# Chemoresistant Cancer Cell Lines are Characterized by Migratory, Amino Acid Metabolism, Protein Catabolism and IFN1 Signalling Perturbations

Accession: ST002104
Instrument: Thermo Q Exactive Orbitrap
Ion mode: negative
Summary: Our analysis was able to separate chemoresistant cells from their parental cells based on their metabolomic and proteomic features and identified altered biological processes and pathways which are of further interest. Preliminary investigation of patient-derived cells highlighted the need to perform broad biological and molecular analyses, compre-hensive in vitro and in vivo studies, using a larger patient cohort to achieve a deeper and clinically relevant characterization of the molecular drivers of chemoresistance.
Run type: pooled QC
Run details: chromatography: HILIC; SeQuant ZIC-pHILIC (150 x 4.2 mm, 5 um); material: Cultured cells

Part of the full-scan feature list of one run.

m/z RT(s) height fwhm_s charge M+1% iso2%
362.8971 877 3.8e5 18 - - -
501.9326 878 1.6e6 15 - - -
330.0525 878 1.2e6 13 - - -
261.1372 878 1.0e6 43 - - -
172.0224 878 6.2e5 13 - - -
571.9202 878 5.4e5 11 - - -
645.9488 878 5.2e5 6 - - -
619.9263 878 4.8e5 14 - - -
200.8794 878 3.8e5 6 - - -
489.3023 879 1.5e6 17 - - -
503.9302 879 1.4e6 16 1 26 43
494.8029 879 1.1e6 16 - - -
306.1124 879 5.9e5 14 - - -
489.9359 879 5.1e5 12 - - -
446.1041 879 5.0e5 9 - - -
525.9131 879 4.7e5 14 - - -
280.0094 879 4.4e5 9 - - -
176.8254 880 1.7e6 15 - - -
487.9378 880 8.8e5 12 - - -
328.0427 880 7.8e5 12 - - -
215.0668 880 7.2e5 8 - - -
635.1401 880 5.7e5 11 - - -
561.8889 880 5.3e5 18 - - -
523.9148 880 5.1e5 15 - - -
215.0043 880 4.9e5 9 - - -
221.9068 880 4.5e5 5 - - -
182.9307 880 4.1e5 29 - - -
89.0214 880 3.9e5 10 - - -
195.0506 881 2.7e6 17 - - -
128.0324 881 1.4e6 9 - - -
182.0584 881 1.4e6 15 - - -
488.3077 881 1.1e6 34 - - -
414.8616 881 1.0e6 24 - - -
180.9517 881 9.7e5 12 - - -
268.1034 881 6.7e5 12 - - -
365.0375 881 5.9e5 15 - - -
472.7728 881 5.5e5 23 - - -
573.9188 881 4.8e5 4 - - -
305.0683 881 4.5e5 15 - - -
185.9912 881 4.4e5 10 - - -
342.0527 881 4.3e5 14 - - -
223.9041 881 4.2e5 6 - - -
162.9527 881 3.9e5 14 - - -
145.9987 882 1.3e6 13 - - -
116.9343 882 9.7e5 12 - - -
266.0407 882 8.6e5 11 - - -
154.9280 882 7.4e5 17 - - -
447.9693 882 6.7e5 15 - - -
212.0146 882 6.3e5 6 - - -
297.9755 882 6.0e5 14 - - -
147.9958 882 5.2e5 9 - - -
512.7661 882 4.3e5 10 - - -
181.9295 882 3.9e5 7 - - -
611.1433 882 3.9e5 10 - - -
410.8197 883 3.4e6 18 - - -
127.8971 883 2.3e6 30 - - -
220.0319 883 1.5e6 17 - - -
350.0220 883 8.6e5 12 - - -
500.8155 883 6.4e5 25 - - -
345.9811 883 6.1e5 12 - - -
556.7764 883 6.1e5 24 - - -
566.7875 883 4.8e5 7 - - -
682.7033 883 4.7e5 14 - - -
323.9992 883 4.6e5 15 - - -
421.9923 883 4.3e5 11 - - -
233.9966 883 4.3e5 9 - - -
344.8483 884 2.8e6 25 - - -
412.8167 884 2.2e6 24 - - -
516.7834 884 1.3e6 25 - - -
510.7678 884 9.6e5 16 - - -
508.7715 884 8.0e5 18 - - -
576.7400 884 7.3e5 22 - - -
244.0326 884 7.2e5 15 - - -
390.8355 884 6.8e5 28 - - -
558.7742 884 6.4e5 10 - - -
403.9394 884 5.1e5 13 - - -
405.9363 884 4.6e5 13 - - -
614.7337 884 4.3e5 12 - - -
122.9850 884 4.3e5 12 - - -
168.0428 884 2.5e6 16 - - -
114.9360 884 2.3e6 13 - - -
275.9935 884 7.9e5 18 - - -
452.8103 884 6.2e5 23 - - -
302.0171 884 5.8e5 18 - - -
566.7296 884 4.5e5 8 - - -
99.9700 884 3.8e5 13 - - -
470.7753 885 2.0e6 18 - - -
450.8129 885 1.0e6 17 - - -
530.7313 885 7.0e5 15 - - -
393.7912 885 5.4e5 7 - - -
356.8225 885 4.3e5 13 - - -
144.9693 885 3.8e5 10 - - -
406.8013 886 8.3e5 14 - - -
277.9904 886 6.7e5 15 - - -
355.9341 886 6.5e5 16 - - -
357.9310 886 6.1e5 15 - - -
616.7324 886 5.6e5 13 - - -
559.8931 886 4.7e5 8 - - -
680.7084 886 4.1e5 9 - - -
490.3052 886 4.1e5 19 - - -
263.1342 886 3.9e5 17 - - -
468.7786 887 1.7e6 20 - - -
462.7628 887 1.6e6 18 - - -
528.7335 887 1.4e6 15 - - -
413.8921 887 5.4e5 7 - - -
524.7182 887 5.1e5 8 - - -
484.7220 887 4.3e5 12 - - -
240.0168 887 4.3e5 16 - - -
300.0487 887 4.0e5 12 - - -
393.9073 888 7.5e5 14 - - -
335.9492 888 7.4e5 19 - - -
392.7929 888 6.1e5 5 - - -
644.6524 888 5.0e5 12 - - -
632.7022 888 4.7e5 12 - - -
363.8135 888 4.0e5 5 - - -
518.7247 889 6.5e5 18 - - -
634.7004 889 6.2e5 18 - - -
568.7274 889 6.2e5 12 - - -
415.8893 889 4.9e5 12 - - -
165.9730 889 4.8e5 30 - - -
445.7745 889 4.5e5 7 - - -
215.0604 889 4.5e5 5 - - -
520.7215 890 1.2e6 16 - - -
588.6897 890 6.6e5 13 - - -
470.7192 890 6.0e5 18 - - -
451.8649 890 4.4e5 20 - - -
532.6715 891 1.2e6 11 - - -
580.6765 891 7.3e5 9 - - -
608.5948 891 5.2e5 8 - - -
656.6018 891 5.1e5 11 - - -
426.7071 891 4.5e5 8 - - -
654.6042 891 4.5e5 7 - - -
646.6479 891 4.3e5 12 - - -
610.5925 891 4.1e5 6 - - -
535.8068 891 3.9e5 9 - - -
590.6305 892 5.2e5 11 - - -
412.7889 892 4.7e5 7 - - -
436.7169 892 4.4e5 8 - - -
638.6356 892 4.0e5 10 - - -
432.7228 893 1.1e6 15 - - -
160.8417 893 7.7e5 17 - - -
265.0825 893 6.0e5 9 - - -
494.6761 893 6.0e5 15 - - -
195.8106 893 5.7e5 24 - - -
197.8075 893 5.7e5 15 - - -
162.8388 893 5.5e5 15 - - -
566.7845 893 5.1e5 30 - - -
476.7115 893 5.1e5 17 - - -
132.9150 893 3.9e5 14 - - -
174.9307 894 6.9e5 29 - - -
98.9734 894 6.1e5 25 - - -
169.8336 894 5.7e5 29 - - -
560.5900 894 5.3e5 12 - - -
167.8363 894 5.1e5 20 - - -
430.7264 894 5.0e5 20 - - -
272.9912 895 1.4e6 16 - - -
552.6352 895 6.0e5 16 - - -
444.6734 895 6.0e5 15 - - -
442.6759 895 5.6e5 13 - - -
400.8392 895 4.8e5 9 - - -
542.6245 895 4.3e5 11 - - -
486.6641 895 4.2e5 10 - - -
92.9229 895 7.1e5 10 - - -
215.0044 895 5.6e5 18 - - -
388.7120 895 4.9e5 13 - - -
417.0775 895 4.5e5 15 - - -
212.8763 895 3.9e5 12 - - -
424.7105 895 3.8e5 13 - - -
332.9466 896 8.0e5 17 - - -
502.6320 896 5.9e5 15 - - -
115.0398 896 5.5e5 11 - - -
528.6768 896 5.0e5 14 - - -
492.8149 896 5.0e5 6 - - -
369.8980 896 4.3e5 5 - - -
217.0079 896 4.3e5 8 - - -
371.8951 896 4.1e5 11 - - -
219.0340 897 1.2e6 11 - - -
215.0540 897 1.2e6 31 - - -
438.8479 897 8.4e5 16 - - -
269.0875 897 8.2e5 15 - - -
174.0694 897 6.8e5 8 - - -
215.0726 897 5.9e5 9 - - -
219.0037 897 5.1e5 16 - - -
554.7637 897 5.1e5 6 - - -
200.8793 897 4.8e5 14 - - -
132.8717 897 4.4e5 10 - - -
248.8508 897 4.4e5 22 - - -
482.6687 897 3.9e5 18 - - -
340.9187 898 1.8e6 13 - - -
376.8952 898 1.8e6 14 - - -
253.9808 898 1.4e6 11 - - -
436.8499 898 1.3e6 17 - - -
174.0561 898 1.2e6 9 - - -
380.8899 898 1.2e6 12 - - -
446.8836 898 7.2e5 10 - - -
456.8374 898 7.2e5 5 - - -
426.8985 898 7.1e5 10 - - -
402.8715 898 7.1e5 14 - - -
542.8158 898 6.4e5 16 - - -
448.8802 898 5.0e5 15 - - -
